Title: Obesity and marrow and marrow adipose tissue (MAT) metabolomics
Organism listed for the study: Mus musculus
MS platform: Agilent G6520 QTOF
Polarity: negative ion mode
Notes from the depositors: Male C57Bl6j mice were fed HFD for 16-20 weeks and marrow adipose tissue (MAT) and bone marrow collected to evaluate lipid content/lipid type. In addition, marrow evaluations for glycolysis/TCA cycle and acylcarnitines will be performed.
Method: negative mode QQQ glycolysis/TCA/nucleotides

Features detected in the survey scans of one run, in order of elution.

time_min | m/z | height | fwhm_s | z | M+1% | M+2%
12.09 | 328.022 | 9.3e2 | 33 | - | - | -
12.09 | 285.102 | 8.7e2 | 21 | - | - | -
12.11 | 502.257 | 1.6e3 | 116 | - | - | -
12.11 | 504.281 | 1.1e3 | 24 | - | - | -
12.11 | 128.035 | 1.1e3 | 42 | - | - | -
12.11 | 473.251 | 9.7e2 | 10 | - | - | -
12.11 | 422.112 | 8.2e2 | 5 | - | - | -
12.12 | 346.095 | 1.3e3 | 52 | - | - | -
12.12 | 270.903 | 1.1e3 | 17 | - | - | -
12.12 | 291.098 | 1.0e3 | 27 | - | - | -
12.12 | 514.279 | 9.3e2 | 12 | - | - | -
12.14 | 153.870 | 1.4e3 | 162 | - | - | -
12.14 | 306.064 | 8.7e2 | 42 | - | - | -
12.16 | 360.144 | 1.2e3 | 42 | - | - | -
12.16 | 343.106 | 9.5e2 | 12 | - | - | -
12.17 | 528.283 | 8.7e2 | 32 | - | - | -
12.17 | 174.840 | 8.0e2 | 118 | - | - | -
12.22 | 180.991 | 9.6e2 | 38 | - | - | -
12.22 | 374.148 | 8.7e2 | 42 | - | - | -
12.24 | 403.000 | 1.5e3 | 141 | - | - | -
12.24 | 446.244 | 9.0e2 | 10 | - | - | -
12.26 | 372.138 | 1.4e3 | 88 | - | - | -
12.27 | 335.909 | 9.6e2 | 17 | - | - | -
12.27 | 280.985 | 9.0e2 | 23 | - | - | -
12.29 | 208.073 | 1.1e3 | 67 | - | - | -
12.29 | 318.070 | 9.9e2 | 8 | - | - | -
12.31 | 356.997 | 1.6e3 | 109 | - | - | -
12.31 | 460.231 | 9.7e2 | 9 | - | - | -
12.32 | 196.995 | 7.7e2 | 58 | - | - | -
12.34 | 502.254 | 1.8e3 | 15 | - | - | -
12.34 | 460.237 | 1.0e3 | 32 | - | - | -
12.34 | 294.892 | 8.6e2 | 22 | - | - | -
12.34 | 421.225 | 8.4e2 | 16 | - | - | -
12.34 | 340.040 | 8.2e2 | 35 | - | - | -
12.34 | 333.112 | 8.2e2 | 5 | - | - | -
12.36 | 317.095 | 1.8e3 | 30 | - | - | -
12.36 | 314.909 | 1.7e3 | 113 | - | - | -
12.36 | 445.231 | 1.2e3 | 13 | - | - | -
12.36 | 462.269 | 1.1e3 | 26 | - | - | -
12.37 | 474.248 | 1.1e3 | 18 | - | - | -
